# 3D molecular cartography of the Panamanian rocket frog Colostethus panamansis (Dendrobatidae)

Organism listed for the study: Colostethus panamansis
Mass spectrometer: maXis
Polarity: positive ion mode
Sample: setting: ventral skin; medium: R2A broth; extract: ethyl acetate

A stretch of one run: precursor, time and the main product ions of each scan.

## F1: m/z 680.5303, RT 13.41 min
> 50 %:
495.2658, 551.3287, 607.3950
15–50 %:
552.3327, 663.4542, 496.2661, 608.3914, 664.4548, 439.2036
≤ 15 %:
497.2716, 665.4500, 623.3224, 553.3325, 363.1754, 609.4000, 383.1520, 162.0115, 130.0284

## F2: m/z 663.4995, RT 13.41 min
> 50 %:
495.2627, 551.3318
15–50 %:
439.2023, 552.3278, 607.3907, 496.2688, 608.3969
≤ 15 %:
383.1361, 176.0620, 495.3224, 440.1992, 209.0734, 441.2195, 242.9845, 327.0882, 178.0965, 328.0299, 352.9825

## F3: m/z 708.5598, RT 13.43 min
> 50 %:
607.3907, 495.2674, 551.3236, 663.4479
15–50 %:
552.3275, 608.3951, 664.4556, 496.2743, 609.3934
≤ 15 %:
665.4658, 137.1328, 148.9605, 497.2782, 439.2028, 317.1658, 263.1702, 224.9874, 262.0010

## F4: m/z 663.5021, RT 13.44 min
> 50 %:
495.2631
15–50 %:
551.3283, 607.3931, 496.2663, 552.3312, 439.2043
≤ 15 %:
608.3865, 623.3560, 440.1996, 661.4639, 505.3778, 284.2661, 383.1451, 327.0811, 153.0828, 217.1035, 327.9033, 252.9839

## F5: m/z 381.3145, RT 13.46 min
> 50 %:
336.2286, 291.1693
15–50 %:
234.1126, 337.2344, 126.0946
≤ 15 %:
112.0784, 225.1614, 265.1514, 235.1257, 379.2600, 169.1048, 280.1664, 180.0156, 222.0734, 181.0920, 206.1169, 208.1308, 179.1081

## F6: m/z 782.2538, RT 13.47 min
> 50 %:
357.0701, 356.0652, 225.0603, 301.0577
15–50 %:
431.0823, 372.1302, 373.1026, 361.0217, 355.0768, 299.0642, 371.1053, 360.0334, 285.0156, 283.0526, 224.0680, 359.0266, 432.0936, 132.9845

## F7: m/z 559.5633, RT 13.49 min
> 50 %:
517.2656, 242.9849, 319.1473, 224.9799, 118.9719, 557.4146, 339.0467, 226.0423, 228.0211, 353.1424, 513.2393, 503.1599, 239.0911, 214.9953, 440.1843, 473.3983, 121.0679, 470.1969

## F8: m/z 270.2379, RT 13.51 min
> 50 %:
225.1617, 168.1022
15–50 %:
226.1458, 140.1095, 207.1504, 98.0614, 167.1146
≤ 15 %:
224.1275, 169.0877, 112.0756, 169.1087, 179.1152, 100.0757, 195.1392, 96.0822, 122.0906, 225.2153, 196.1332

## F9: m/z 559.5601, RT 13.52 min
> 50 %:
557.4590, 132.9805, 259.0939, 327.2160, 179.0732, 253.0688, 441.3583, 557.3727, 309.9216, 214.9848, 215.1315, 242.9858, 297.9318, 447.3050, 163.0665, 499.2333, 386.2654, 123.0493

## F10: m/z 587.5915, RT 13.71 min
> 50 %:
137.0594, 585.5423, 411.0566, 224.9769, 383.1777, 149.1004, 163.0758, 585.5024, 202.9868, 217.1043, 483.2752, 311.3004, 585.4557, 357.1059, 527.2949, 261.0633, 510.2510, 208.0746

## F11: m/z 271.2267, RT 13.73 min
> 50 %:
225.1618
15–50 %:
168.1023, 207.1520, 167.1216, 140.1103
≤ 15 %:
226.1477, 224.1311, 227.1585, 98.0582, 230.1416, 208.1536, 126.0919, 169.1072, 141.1150, 179.1197, 100.0756, 180.1237, 123.0773

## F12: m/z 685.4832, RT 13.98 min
> 50 %:
226.9506, 394.9798, 352.8866, 216.9230, 218.9257, 249.1501, 372.1752, 254.9367, 403.2127, 164.0072, 242.1033, 355.0692, 154.9595, 447.2923, 287.1626, 265.1680, 215.1634, 268.9804

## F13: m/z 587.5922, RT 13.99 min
> 50 %:
251.0305, 586.0768, 208.8949, 172.9809, 215.0005, 585.4862, 131.0114, 386.9923, 234.0168, 348.9384, 242.9883, 323.0045, 315.0945
15–50 %:
269.0354, 176.0635, 205.0134, 464.1111, 173.0141

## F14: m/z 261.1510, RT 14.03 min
> 50 %:
156.0793, 153.0424
15–50 %:
111.9807, 206.1209, 241.1691, 148.0844, 220.1799, 214.1369, 219.1182, 134.0947, 177.1136, 213.0736

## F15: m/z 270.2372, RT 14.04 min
> 50 %:
225.1596
15–50 %:
168.1023, 226.1468
≤ 15 %:
230.1406, 167.1154, 179.1230, 207.1549, 141.1096, 169.0846, 224.1364, 227.1141, 124.0821, 103.1294, 140.1051, 208.1527, 138.1244, 231.1306, 252.1345

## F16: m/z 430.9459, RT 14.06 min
> 50 %:
158.9646, 226.9521
≤ 15 %:
429.3142, 132.9923, 151.0842, 388.1524, 227.9493, 189.0760, 236.0222, 387.2360, 320.0657, 387.1844, 199.1807, 256.0987, 305.0934, 429.2834, 388.2272, 224.9676

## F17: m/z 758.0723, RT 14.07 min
> 50 %:
226.9539, 420.8855, 216.9216
15–50 %:
430.9153, 691.5355, 556.8494, 352.8916, 362.9312, 756.4932, 251.0340
≤ 15 %:
378.9480, 368.9268, 529.9916, 343.1121, 268.9630, 117.1080, 709.7814, 354.8830

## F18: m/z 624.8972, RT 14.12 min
> 50 %:
622.0287
15–50 %:
226.9519, 623.0339
≤ 15 %:
540.0063, 216.9254, 158.9635, 558.0220, 475.9944, 218.9203, 132.9847, 352.8986, 455.9893, 541.0016, 477.9924, 413.9714, 415.9758, 393.9702, 289.9388

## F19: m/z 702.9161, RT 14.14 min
> 50 %:
226.9517
15–50 %:
158.9646
≤ 15 %:
362.9277, 430.9105, 294.9383, 216.9269, 227.9575

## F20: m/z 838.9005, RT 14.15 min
> 50 %:
226.9517
15–50 %:
362.9281, 430.9129
≤ 15 %:
498.9022, 294.9392, 158.9639, 227.9524, 378.9613, 566.8890, 634.8799, 431.9138, 499.9081

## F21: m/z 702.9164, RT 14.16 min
> 50 %:
226.9510
15–50 %:
158.9632, 362.9276
≤ 15 %:
430.9190, 294.9400, 227.9576

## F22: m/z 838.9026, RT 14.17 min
> 50 %:
226.9514, 362.9270
15–50 %:
430.9133
≤ 15 %:
158.9642, 566.8973, 294.9429, 498.9019, 227.9583, 363.9374, 634.8807, 702.8646

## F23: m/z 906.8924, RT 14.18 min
> 50 %:
430.9143, 226.9524, 362.9280
15–50 %:
498.9013, 566.8871, 634.8774, 702.8681
≤ 15 %:
294.9380, 158.9627, 770.8568, 431.9185, 499.9111, 567.8867, 838.8317, 635.8742, 363.9259, 568.8834, 432.9350

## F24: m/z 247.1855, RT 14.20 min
> 50 %:
124.0866, 148.0880
15–50 %:
107.0607, 165.1172
≤ 15 %:
189.1145, 228.1221, 125.0852, 187.1012, 122.0935, 205.1613, 140.0603, 148.0168, 162.1290, 231.1401, 146.0909, 245.1194, 125.1116, 149.0970

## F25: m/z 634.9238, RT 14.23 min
> 50 %:
226.9517
15–50 %:
158.9627
≤ 15 %:
132.9881, 633.3917, 296.9354, 362.9261, 227.9507, 232.8969, 224.9343, 631.5411, 226.0740, 469.0814, 564.1374, 632.3913, 301.7448, 140.0672, 241.9995, 363.9627

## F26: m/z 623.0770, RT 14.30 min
> 50 %:
540.0073
15–50 %:
477.9881, 558.0181, 455.9886, 475.9965, 393.9708
≤ 15 %:
331.9536, 541.0044, 415.9730, 351.9571, 413.9816, 457.9835, 329.9605, 289.9496, 478.9881, 373.9659, 291.9377, 274.9335

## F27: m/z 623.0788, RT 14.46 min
> 50 %:
540.0068
15–50 %:
477.9903, 558.0162, 393.9692, 475.9945, 455.9863
≤ 15 %:
331.9542, 413.9764, 415.9720, 541.0096, 351.9606, 457.9855, 289.9441, 291.9407, 373.9664, 353.9535, 411.9809, 290.9247

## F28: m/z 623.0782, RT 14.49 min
> 50 %:
540.0051
15–50 %:
477.9893, 558.0157, 393.9724, 475.9931, 455.9896, 413.9799, 415.9727
≤ 15 %:
331.9547, 541.0054, 351.9624, 353.9568, 269.9361, 457.9828, 289.9458, 329.9568, 478.9897, 411.9848

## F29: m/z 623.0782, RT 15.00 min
> 50 %:
540.0071
15–50 %:
477.9901, 558.0164, 393.9710, 475.9937, 455.9864, 415.9722
≤ 15 %:
413.9772, 331.9541, 541.0092, 289.9431, 351.9625, 457.9848, 478.9872, 395.9662, 353.9544, 329.9580, 333.9467

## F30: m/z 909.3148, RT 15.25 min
> 50 %:
243.0249
15–50 %:
405.0745, 98.9829
≤ 15 %:
129.1020, 366.1679, 145.0504, 97.0258, 241.1272, 152.0602, 310.1432, 408.0447, 173.0873, 622.0230, 808.0039, 551.1433, 406.0801, 598.5350, 846.4959

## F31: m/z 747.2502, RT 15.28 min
> 50 %:
243.0272
15–50 %:
225.0170, 145.0468
≤ 15 %:
103.1237, 622.0196, 525.1213, 152.0609, 234.0960, 621.0691, 528.2505, 322.1774, 256.0933, 544.6669, 97.0201, 244.0205, 538.2804, 158.0825, 464.0347

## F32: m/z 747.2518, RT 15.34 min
> 50 %:
243.0280
15–50 %:
97.0285, 225.0141
≤ 15 %:
145.0540, 127.0383, 140.0685, 195.0105, 98.9827, 189.9534, 638.5496, 587.2618, 425.1476, 691.1837, 536.2117, 666.9824, 622.0317, 513.8570, 574.2316

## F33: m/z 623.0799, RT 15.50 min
> 50 %:
540.0068
15–50 %:
477.9911, 558.0182, 393.9723, 475.9928, 455.9888, 413.9778, 331.9533, 415.9719
≤ 15 %:
541.0095, 351.9618, 289.9453, 457.9840, 395.9677, 269.9380, 290.9255, 291.9404, 287.9475

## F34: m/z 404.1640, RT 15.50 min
> 50 %:
136.0609
15–50 %:
213.0123
≤ 15 %:
164.9951, 197.0805, 152.0569, 290.7295, 137.0667, 112.0523, 98.9842, 97.0318, 130.0667, 313.0049, 297.0582, 308.9951, 167.9770, 365.9890, 224.1319, 187.0618

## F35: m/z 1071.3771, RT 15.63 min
> 50 %:
243.0279
15–50 %:
405.0851, 567.1362
≤ 15 %:
98.9864, 244.0314, 868.7311, 97.0281, 476.1321, 849.0432, 899.4532, 1063.4332, 703.4824, 380.1798, 209.1323, 928.3896, 913.5953, 803.0336, 607.1195

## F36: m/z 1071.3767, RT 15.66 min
> 50 %:
243.0283, 405.0767
15–50 %:
567.1323
≤ 15 %:
145.0471, 406.0810, 729.1925, 261.0310, 225.0184, 325.1147, 767.8067, 884.0799, 245.0304, 853.7467, 197.0671, 661.2198, 852.3424, 622.0611, 764.5166

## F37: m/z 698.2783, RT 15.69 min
> 50 %:
240.1245, 210.1147
15–50 %:
518.1629, 258.1328, 276.1459, 243.0247, 500.1484
≤ 15 %:
681.2158, 277.1349, 241.1297, 225.0237, 622.0392, 212.1327, 519.1543, 441.3024, 129.1013, 680.2192, 360.2229

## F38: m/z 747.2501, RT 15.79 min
> 50 %:
243.0268
15–50 %:
98.9830
≤ 15 %:
244.0285, 145.0485, 261.0406, 405.0789, 129.1035, 152.0578, 171.0074, 719.1477, 100.0483, 389.8914, 216.1214, 136.0613, 259.0901, 701.3498, 116.9951, 95.0484

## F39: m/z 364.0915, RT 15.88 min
> 50 %:
152.0559
≤ 15 %:
154.0450, 153.0409, 135.0318, 182.0911, 178.0639, 281.9595, 229.9349, 259.9662, 310.8481, 151.0476, 192.0750, 282.0398, 164.9852, 107.0517, 337.1319, 273.0597, 111.0257

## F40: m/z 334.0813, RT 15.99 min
> 50 %:
236.0789
15–50 %:
192.0522, 149.0592, 193.0577, 112.0510, 237.0845
≤ 15 %:
190.0730, 135.0354, 152.0631, 193.0345, 218.0613, 105.0349, 286.0342, 150.0686, 113.0636, 205.0485, 251.0498, 97.0279

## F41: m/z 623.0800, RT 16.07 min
> 50 %:
540.0063
15–50 %:
477.9894, 558.0168, 475.9965, 455.9870, 393.9706, 413.9782
≤ 15 %:
415.9734, 541.0090, 331.9548, 351.9614, 289.9424, 457.9861, 287.9464, 353.9551, 373.9655, 290.9273, 269.9350

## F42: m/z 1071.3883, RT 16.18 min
> 50 %:
243.0273, 405.0789
15–50 %:
567.1322
≤ 15 %:
127.0408, 423.0822, 152.0567, 531.1229, 163.0555, 772.7371, 582.5381, 569.1471, 622.0238, 132.9926, 637.2231, 568.1530, 845.4661, 242.9918, 862.2502

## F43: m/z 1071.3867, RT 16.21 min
> 50 %:
243.0257
15–50 %:
405.0771, 567.1286, 244.0225
≤ 15 %:
423.0905, 195.0042, 261.0336, 844.1797, 96.9932, 729.1683, 899.0091, 237.0967, 425.0965, 206.0793, 235.0042, 725.7662, 767.1194, 475.1244

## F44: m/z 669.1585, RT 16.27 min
> 50 %:
622.0327
15–50 %:
623.0369, 112.0530
≤ 15 %:
540.0020, 152.0530, 557.9834, 145.9299, 555.2328, 650.0197, 501.8192, 236.0695, 528.2219, 234.1255, 455.9907, 548.0056, 419.0875, 224.0513, 494.1591

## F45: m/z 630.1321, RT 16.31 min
> 50 %:
112.0500
≤ 15 %:
227.0643, 113.0539, 306.0536, 226.0848, 102.0593, 110.0706, 164.1158, 328.0581, 111.0496, 468.4111, 532.0916, 425.1031, 209.0759, 439.2155, 121.0392, 191.0471, 270.0349

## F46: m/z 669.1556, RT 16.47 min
> 50 %:
622.0328
15–50 %:
112.0507, 623.0366
≤ 15 %:
521.1538, 95.0247, 539.1688, 126.8789, 298.9549, 362.2247, 539.1258, 541.0108, 177.0174, 113.0558, 651.2508, 393.4841, 538.4112, 324.0573, 459.4401

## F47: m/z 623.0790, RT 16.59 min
> 50 %:
540.0062
15–50 %:
477.9900, 558.0165, 393.9709, 475.9941, 455.9875, 413.9772, 415.9732
≤ 15 %:
541.0115, 331.9544, 351.9589, 289.9436, 457.9851, 353.9532, 478.9881, 333.9495, 287.9483, 559.0236

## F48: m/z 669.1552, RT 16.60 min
> 50 %:
622.0274
15–50 %:
623.0370
≤ 15 %:
540.0141, 152.0579, 558.0104, 334.0573, 624.0515, 302.0940, 474.0431, 233.9430, 510.6646, 567.4861, 244.1254, 416.9280, 438.0247, 541.0035, 538.4423, 392.1053

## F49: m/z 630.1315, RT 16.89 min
> 50 %:
112.0515
15–50 %:
306.0514, 226.0812
≤ 15 %:
95.0273, 176.9896, 285.1256, 425.9949, 532.1148, 345.9567, 426.9730, 97.0280, 132.9835, 232.9881, 265.0341, 386.3982, 407.1825, 523.8778, 227.0765

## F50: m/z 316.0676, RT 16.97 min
> 50 %:
190.0725, 218.0682
15–50 %:
191.0649, 105.0340, 145.0502
≤ 15 %:
219.0652, 175.0574, 149.0614, 148.0545, 163.0583, 203.0833, 204.0576, 201.0483, 97.9930, 181.0558, 295.0635, 261.0060, 140.0590

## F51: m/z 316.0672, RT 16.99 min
> 50 %:
218.0680, 190.0728
15–50 %:
149.0618, 191.0557, 191.0776
≤ 15 %:
219.0665, 220.0834, 163.0594, 148.0635, 192.0577, 201.0401, 211.1172, 225.0534, 190.9651, 221.9511, 227.9103, 142.0490, 110.0952

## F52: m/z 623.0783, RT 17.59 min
> 50 %:
540.0068
15–50 %:
477.9893, 558.0184, 475.9930, 393.9709, 455.9880, 413.9766
≤ 15 %:
331.9548, 541.0095, 415.9734, 351.9597, 289.9429, 457.9834, 353.9548, 373.9664, 269.9380, 290.9273, 291.9391

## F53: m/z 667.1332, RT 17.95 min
> 50 %:
622.0272
15–50 %:
623.0293
≤ 15 %:
540.0138, 558.0162, 331.9615, 455.9817, 142.9447, 436.0716, 324.0656, 491.3540, 112.0520, 337.9949, 323.9550, 626.5753, 425.1237, 624.0325, 354.9255, 323.1559

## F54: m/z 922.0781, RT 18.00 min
> 50 %:
410.8061, 651.7494, 149.0226, 212.0480, 628.1998, 473.9480, 244.9629, 450.4869, 549.7637, 300.0218, 703.0037, 309.1359, 370.1241, 678.5158, 581.9015, 500.5331, 560.1647, 638.9222

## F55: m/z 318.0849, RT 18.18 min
> 50 %:
220.0830
15–50 %:
202.0715, 178.0742
≤ 15 %:
177.0702, 203.0720, 179.0790, 150.0616, 176.0547, 162.9735, 165.0788, 219.9716, 185.0400, 105.0376, 132.0575, 218.0827, 160.0529, 193.0930, 185.0740

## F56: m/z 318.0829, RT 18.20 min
> 50 %:
220.0823
15–50 %:
202.0727, 178.0726, 203.0765
≤ 15 %:
221.0896, 179.0797, 177.0640, 204.0900, 193.0749, 190.0738, 108.0545, 136.9565, 263.1350, 161.1258, 176.0605, 191.0804, 165.0780, 273.0970

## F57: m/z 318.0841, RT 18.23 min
> 50 %:
220.0824
15–50 %:
178.0726, 202.0727, 203.0787, 221.0886
≤ 15 %:
192.0916, 177.0685, 135.0626, 176.0577, 134.0903, 108.0486, 133.9900, 159.0570, 174.9007

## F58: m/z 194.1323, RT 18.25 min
> 50 %:
135.0440, 107.0492
≤ 15 %:
136.0479, 108.0513

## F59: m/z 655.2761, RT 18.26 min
> 50 %:
259.0919
15–50 %:
241.0798, 148.0595, 102.0555, 130.0531, 370.1262, 388.1313, 628.2087
≤ 15 %:
231.0947, 242.0862, 489.1960, 636.2723, 220.0837, 517.1848, 318.1190, 501.0471, 472.1547, 352.1123

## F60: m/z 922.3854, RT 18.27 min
> 50 %:
259.0926, 241.0825, 220.0849
15–50 %:
388.1384, 775.2482, 370.1244, 318.0636, 517.1785, 499.1728, 340.0335, 628.2112, 646.2139, 719.3124, 343.1180, 518.1830, 535.1976, 204.0800, 776.2910
